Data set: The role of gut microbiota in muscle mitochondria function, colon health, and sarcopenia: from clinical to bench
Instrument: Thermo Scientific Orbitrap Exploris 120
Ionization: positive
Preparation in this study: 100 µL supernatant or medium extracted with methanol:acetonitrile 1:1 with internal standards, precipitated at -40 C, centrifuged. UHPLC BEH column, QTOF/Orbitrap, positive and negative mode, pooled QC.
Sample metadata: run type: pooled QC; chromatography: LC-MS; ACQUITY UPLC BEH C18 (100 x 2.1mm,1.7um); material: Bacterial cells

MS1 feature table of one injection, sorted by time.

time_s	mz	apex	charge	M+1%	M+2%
258	684.3	1.2e6	1	33	-
258	853.5	1.1e6	-	-	-
258	938.4	1.0e6	1	52	-
258	1136.5	9.1e5	1	59	-
258	662.8	8.9e5	-	-	-
258	684.9	8.3e5	-	-	-
258	619.3	8.0e5	-	-	-
258	882.4	7.2e5	1	40	26
258	709.3	6.4e5	1	71	-
258	618.3	5.9e5	-	-	-
258	427.7	5.2e5	-	-	-
258	563.3	5.0e5	-	-	-
259	305.2	1.2e6	-	-	-
259	712.4	1.1e6	-	-	-
259	356.7	1.0e6	-	-	-
259	377.2	9.3e5	-	-	-
259	808.4	5.9e5	-	-	-
259	356.1	5.4e5	-	-	-
260	751.4	6.4e6	1	38	11
260	631.3	3.6e6	1	35	11
260	606.3	2.5e6	1	29	-
260	257.2	2.1e6	-	-	-
260	1096.5	1.2e6	1	64	-
260	376.2	6.2e5	-	-	-
260	263.1	3.2e6	-	-	-
260	348.1	2.4e6	-	-	-
260	851.9	1.7e6	1	30	23
260	852.4	1.2e6	-	-	-
260	693.2	9.1e5	1	39	-
260	504.3	7.6e5	-	-	-
260	175.1	7.6e5	-	-	-
260	397.7	7.5e5	-	-	-
260	404.2	6.5e5	-	-	-
260	854.4	6.2e5	-	-	-
260	854.9	5.9e5	-	-	-
260	620.8	5.6e5	-	-	-
260	440.7	5.5e5	-	-	-
261	272.2	6.1e6	1	12	11
261	380.2	3.8e6	1	20	-
261	781.9	3.2e6	1	45	-
261	782.4	2.9e6	1	22	-
261	544.3	2.0e6	-	-	-
261	851.4	9.5e5	-	-	-
261	843.4	7.7e5	1	34	26
261	136.6	7.4e5	-	-	-
262	748.4	4.9e6	1	40	10
262	299.2	3.8e6	1	5	-
262	524.8	2.9e6	1	18	-
262	525.3	1.6e6	-	-	-
262	289.1	1.5e6	-	-	-
262	435.2	1.5e6	-	-	-
262	438.2	1.4e6	1	24	-
262	374.2	1.4e6	-	-	-
262	299.7	1.2e6	-	-	-
262	932.5	1.2e6	1	54	20
262	533.2	8.7e5	-	-	-
262	245.1	7.8e5	-	-	-
262	813.4	7.3e5	1	51	-
262	842.9	7.2e5	1	67	-
262	738.4	6.8e5	-	-	-
262	488.7	6.7e5	-	-	-
262	290.1	6.5e5	-	-	-
262	530.3	6.0e5	-	-	-
262	738.9	5.8e5	-	-	-
262	985.5	4.7e5	-	-	-
262	489.2	4.6e5	-	-	-
262	215.0	4.0e6	-	-	-
262	243.1	4.0e6	-	-	-
262	407.0	2.4e6	1	19	-
262	275.1	2.2e6	-	-	-
262	456.2	2.2e6	-	-	-
262	256.0	1.4e6	-	-	-
262	456.7	9.7e5	-	-	-
262	374.7	7.3e5	-	-	-
262	505.0	7.1e5	-	-	-
262	513.3	6.8e5	-	-	-
262	473.2	6.4e5	-	-	-
262	531.2	5.8e5	-	-	-
262	549.3	5.6e5	-	-	-
262	472.2	5.3e5	-	-	-
262	165.1	4.5e5	-	-	-
263	294.2	4.8e6	-	-	-
263	259.1	3.8e6	1	13	-
263	234.1	2.4e6	-	-	-
263	280.1	2.0e6	-	-	-
263	328.1	1.8e6	-	-	-
263	235.1	1.6e6	1	11	-
263	638.3	1.6e6	-	-	-
263	638.8	1.4e6	-	-	-
263	282.1	1.2e6	-	-	-
263	275.2	1.1e6	-	-	-
263	220.1	9.4e5	-	-	-
263	148.1	8.3e5	-	-	-
263	411.0	7.8e5	-	-	-
263	192.1	7.0e5	-	-	-
263	589.3	6.8e5	-	-	-
263	268.1	6.4e5	-	-	-
263	331.0	6.1e5	-	-	-
263	994.4	5.7e5	1	62	-
263	481.2	5.7e5	-	-	-
263	313.0	5.3e5	-	-	-
263	574.3	5.2e5	-	-	-
263	730.9	5.2e5	1	47	-
263	250.1	5.1e5	-	-	-
263	731.4	5.0e5	-	-	-
263	752.9	4.6e5	-	-	-
264	578.3	6.8e6	1	14	-
264	361.2	4.2e6	1	12	22
264	204.1	3.2e6	-	-	-
264	385.2	2.7e6	-	-	-
264	219.1	1.7e6	-	-	-
264	629.3	1.4e6	-	-	-
264	284.2	1.4e6	-	-	-
264	319.2	1.3e6	-	-	-
264	252.1	1.3e6	1	13	-
264	385.7	1.1e6	-	-	-
264	629.8	8.5e5	-	-	-
264	320.1	7.0e5	-	-	-
264	178.1	6.8e5	-	-	-
264	789.3	6.0e5	-	-	-
264	589.8	4.8e5	-	-	-
264	420.7	4.6e5	-	-	-
264	682.8	4.6e5	-	-	-
264	954.4	3.0e6	1	44	13
264	293.1	2.0e6	-	-	-
264	432.7	1.6e6	-	-	-
264	769.4	1.4e6	1	42	-
264	647.3	9.1e5	1	28	-
264	414.9	7.5e5	-	-	-
264	538.3	6.2e5	1	27	-
264	538.8	5.2e5	-	-	-
264	457.7	4.7e5	-	-	-
265	342.2	3.0e6	-	-	-
265	573.3	1.8e6	-	-	-
265	404.2	1.4e6	-	-	-
265	682.3	1.0e6	-	-	-
265	478.8	8.6e5	-	-	-
265	431.2	7.9e5	-	-	-
265	295.2	7.8e5	-	-	-
265	359.2	6.4e5	-	-	-
265	358.7	5.0e5	-	-	-
265	710.9	4.9e5	-	-	-
265	478.3	1.6e6	1	14	-
265	448.2	9.1e5	-	-	-
265	599.2	8.9e5	-	-	-
265	545.3	4.8e5	-	-	-
265	636.3	4.6e5	-	-	-
266	662.3	2.0e6	1	67	15
266	394.2	1.5e6	-	-	-
266	674.3	1.2e6	-	-	-
266	410.2	1.2e6	1	15	-
266	349.1	1.1e6	-	-	-
266	440.2	8.2e5	-	-	-
266	630.1	5.4e5	-	-	-
266	635.8	5.4e5	-	-	-
267	391.1	1.8e6	1	15	-
267	790.9	1.7e6	1	36	-
267	791.4	1.2e6	1	19	-
267	419.2	1.1e6	-	-	-
267	329.2	1.1e6	-	-	-
267	666.8	1.0e6	1	25	-
267	862.4	1.0e6	1	53	-
267	732.8	9.5e5	1	49	-
267	471.2	9.4e5	-	-	-
267	534.3	8.5e5	-	-	-
267	333.2	7.1e5	-	-	-
267	733.3	6.9e5	-	-	-
267	596.8	6.6e5	-	-	-
267	775.9	6.3e5	1	46	-
267	657.8	5.9e5	-	-	-
267	1097.5	5.7e5	-	-	-
267	261.1	5.4e5	-	-	-
267	776.4	5.3e5	-	-	-
267	534.8	5.2e5	-	-	-
267	595.3	5.1e5	-	-	-
267	562.8	5.0e5	1	40	-
267	797.3	4.5e5	-	-	-
268	639.3	6.1e6	1	23	-
268	631.8	4.8e6	1	12	-
268	639.8	3.8e6	-	-	-
268	249.1	1.9e6	-	-	-
268	335.2	1.8e6	-	-	-
268	355.2	1.1e6	-	-	-
268	266.2	9.9e5	1	13	-
268	424.2	9.7e5	-	-	-
268	662.8	9.6e5	1	44	-
268	702.3	7.8e5	1	21	-
268	594.3	5.5e5	-	-	-
268	249.6	5.5e5	-	-	-
268	667.3	5.2e5	1	32	-
268	147.1	5.1e5	-	-	-
268	605.8	5.1e5	-	-	-
268	843.4	5.1e5	-	-	-
268	377.1	5.5e6	1	14	-
268	522.2	1.9e6	-	-	-
268	610.3	1.7e6	1	28	-
268	646.3	1.3e6	-	-	-
268	838.9	1.2e6	1	56	20
268	523.2	1.1e6	-	-	-
268	839.4	1.1e6	1	34	-
268	646.8	8.1e5	1	21	-
268	394.7	6.8e5	-	-	-
268	265.1	6.5e5	-	-	-
268	847.9	6.0e5	-	-	-
268	739.3	5.3e5	-	-	-
268	425.1	5.1e5	-	-	-
269	277.7	3.0e6	-	-	-
269	277.1	2.2e6	-	-	-
269	427.1	1.5e6	-	-	-
269	508.2	1.3e6	1	16	-
269	586.3	1.3e6	1	29	-
269	293.6	1.1e6	-	-	-
269	735.4	1.1e6	1	31	-
269	610.8	1.0e6	-	-	-
269	439.2	8.0e5	-	-	-
269	278.2	7.8e5	-	-	-
269	438.2	6.5e5	-	-	-
269	735.9	6.5e5	-	-	-
270	628.3	3.4e6	1	27	-
270	602.3	2.1e6	1	25	16
270	550.8	1.4e6	-	-	-
270	402.2	1.2e6	-	-	-
270	205.1	1.1e6	-	-	-
270	654.2	1.1e6	-	-	-
270	585.8	7.7e5	-	-	-
270	619.8	7.6e5	-	-	-
270	527.8	6.3e5	-	-	-
270	488.2	5.8e5	-	-	-
270	225.0	5.7e5	-	-	-
270	315.2	4.7e5	-	-	-
270	127.0	4.5e5	-	-	-
270	422.7	9.7e5	-	-	-
270	846.9	9.4e5	-	-	-
270	366.2	9.0e5	-	-	-
270	405.2	7.0e5	-	-	-
270	361.7	5.6e5	-	-	-
270	420.2	5.3e5	-	-	-
270	466.2	4.7e5	-	-	-
271	764.4	3.0e6	1	35	-
271	390.7	2.5e6	-	-	-
271	764.9	2.3e6	1	18	-
271	521.8	1.5e6	1	37	-
271	588.3	1.4e6	1	30	-
271	712.3	1.4e6	-	-	-
271	798.9	1.3e6	1	39	-
271	712.8	1.1e6	-	-	-
271	799.4	9.6e5	1	28	-
271	847.4	9.3e5	1	34	-
271	618.3	8.0e5	-	-	-
271	648.3	6.8e5	-	-	-
271	75.0	6.4e5	-	-	-
271	629.8	4.7e5	-	-	-
272	390.2	6.5e6	-	-	-
272	549.8	5.2e6	-	-	-
272	550.3	3.3e6	1	29	-
272	444.2	1.3e6	1	27	-
272	396.2	1.3e6	1	16	-
272	574.3	1.1e6	1	33	-
272	803.4	9.4e5	1	44	-
272	233.1	7.9e5	-	-	-
272	674.8	5.5e5	-	-	-
272	347.2	4.9e5	-	-	-
272	446.2	4.6e5	-	-	-
272	391.7	3.5e6	-	-	-
272	728.3	2.0e6	1	40	-
272	624.3	1.7e6	1	30	14
272	728.8	1.3e6	-	-	-
272	781.4	1.2e6	1	38	-
272	279.1	1.1e6	-	-	-
272	743.4	6.7e5	1	58	-
272	626.8	6.6e5	-	-	-
272	441.7	6.4e5	-	-	-
272	743.9	6.0e5	-	-	-
272	524.3	5.5e5	-	-	-
272	941.5	4.8e5	-	-	-
273	244.2	6.8e6	1	11	-
273	658.8	2.4e6	1	29	-
273	542.3	1.7e6	1	25	-
273	668.8	1.3e6	-	-	-
273	438.7	1.2e6	-	-	-
273	542.2	1.2e6	1	37	-
273	760.4	1.1e6	1	30	-
273	759.9	1.1e6	1	38	-
273	406.2	1.0e6	-	-	-
273	975.3	7.4e5	1	33	-
273	816.4	5.3e5	-	-	-
273	941.0	5.1e5	1	52	-
273	465.2	4.9e5	-	-	-
273	659.3	1.7e6	-	-	-
273	638.3	1.7e6	-	-	-
273	526.3	1.0e6	-	-	-
273	638.8	9.7e5	-	-	-
273	301.2	9.5e5	-	-	-
273	493.2	9.2e5	-	-	-
273	591.3	8.5e5	1	22	-
273	290.1	8.4e5	-	-	-
273	622.2	8.2e5	-	-	-
273	500.2	7.5e5	-	-	-
273	718.3	6.1e5	-	-	-
273	790.4	5.9e5	-	-	-
273	816.9	4.6e5	1	29	-
274	499.7	1.5e6	1	15	-
274	476.2	1.5e6	1	27	-
274	423.2	8.3e5	-	-	-
274	570.3	7.7e5	1	26	-
274	711.3	7.1e5	-	-	-
274	424.1	7.0e5	-	-	-
274	602.8	5.1e5	-	-	-
275	533.3	7.0e6	-	-	-
275	634.3	3.9e6	1	27	-
275	634.8	2.6e6	-	-	-
275	498.7	1.8e6	-	-	-
275	613.8	1.6e6	1	23	-
275	507.0	1.6e6	-	-	-
275	630.8	1.1e6	-	-	-
275	499.2	1.1e6	-	-	-
275	831.4	9.2e5	1	49	-
275	215.0	9.2e5	-	-	-
275	447.0	8.3e5	-	-	-
275	614.3	8.3e5	1	37	-
275	431.0	6.1e5	-	-	-
275	285.7	5.6e5	-	-	-
275	753.3	5.5e5	1	49	-
275	753.8	5.4e5	-	-	-
275	831.9	4.9e5	1	50	-
275	845.4	4.6e5	-	-	-
275	392.2	3.2e6	-	-	-
275	783.4	2.9e6	1	40	10
275	849.3	1.8e6	1	31	13
275	436.2	1.8e6	-	-	-
275	392.7	1.3e6	-	-	-
275	316.2	1.2e6	-	-	-
275	314.7	1.1e6	-	-	-
275	669.3	9.6e5	1	38	-
275	628.3	9.3e5	-	-	-
275	306.2	8.5e5	-	-	-
275	489.2	8.4e5	-	-	-
275	436.7	7.7e5	1	35	-
275	669.8	7.5e5	-	-	-
275	448.2	5.9e5	1	23	-
275	977.4	5.8e5	-	-	-
275	558.7	4.7e5	-	-	-
275	979.4	4.6e5	1	31	-
276	426.7	7.1e6	1	11	-
276	184.1	5.8e6	1	5	-
276	903.4	5.5e6	1	47	6
276	903.9	4.6e6	1	27	-
276	532.3	3.2e6	-	-	-
276	427.2	3.2e6	-	-	-
276	505.2	1.1e6	1	20	-
276	914.4	1.1e6	-	-	-
276	852.4	7.1e5	-	-	-
276	547.8	7.0e5	-	-	-
276	315.7	6.2e5	-	-	-
276	505.7	6.0e5	-	-	-
276	140.0	5.6e5	-	-	-
276	869.9	5.4e5	1	67	-
276	806.4	5.4e5	1	53	-
276	821.9	5.1e5	-	-	-
276	870.3	5.0e5	-	-	-
277	419.2	3.9e6	-	-	-
277	522.2	3.4e6	1	22	-
277	472.2	1.4e6	-	-	-
277	646.3	8.7e5	-	-	-
277	837.4	7.1e5	-	-	-
277	472.7	5.0e5	-	-	-
277	836.4	4.8e5	-	-	-
277	731.8	1.3e6	1	32	-
277	841.4	1.2e6	1	27	-
277	840.9	1.2e6	1	49	-
277	742.9	8.8e5	-	-	-
277	732.3	8.3e5	-	-	-
277	527.2	6.1e5	-	-	-
277	786.3	6.0e5	-	-	-
277	785.8	5.7e5	1	60	-
277	600.3	4.7e5	1	36	-
277	836.9	4.6e5	-	-	-
278	911.4	4.2e6	1	50	10
278	911.9	3.6e6	1	26	-
278	266.2	3.5e6	1	12	-
278	451.7	1.9e6	-	-	-
278	919.9	1.9e6	1	47	-
278	623.2	1.7e6	-	-	-
278	675.3	1.7e6	1	38	-
278	920.4	1.5e6	1	32	-
278	675.8	1.4e6	1	23	-
278	922.9	1.1e6	-	-	-
278	922.4	1.1e6	1	46	-
278	396.2	1.1e6	-	-	-
278	718.8	8.3e5	1	53	-
278	452.2	7.9e5	-	-	-
278	817.4	7.9e5	1	36	-
278	719.3	7.5e5	-	-	-
278	943.1	6.5e5	-	-	-
278	750.3	6.3e5	-	-	-
278	471.2	6.3e5	-	-	-
278	817.9	6.2e5	-	-	-
278	943.5	6.2e5	1	45	-
278	693.3	5.3e5	-	-	-
278	942.8	5.0e5	1	63	-
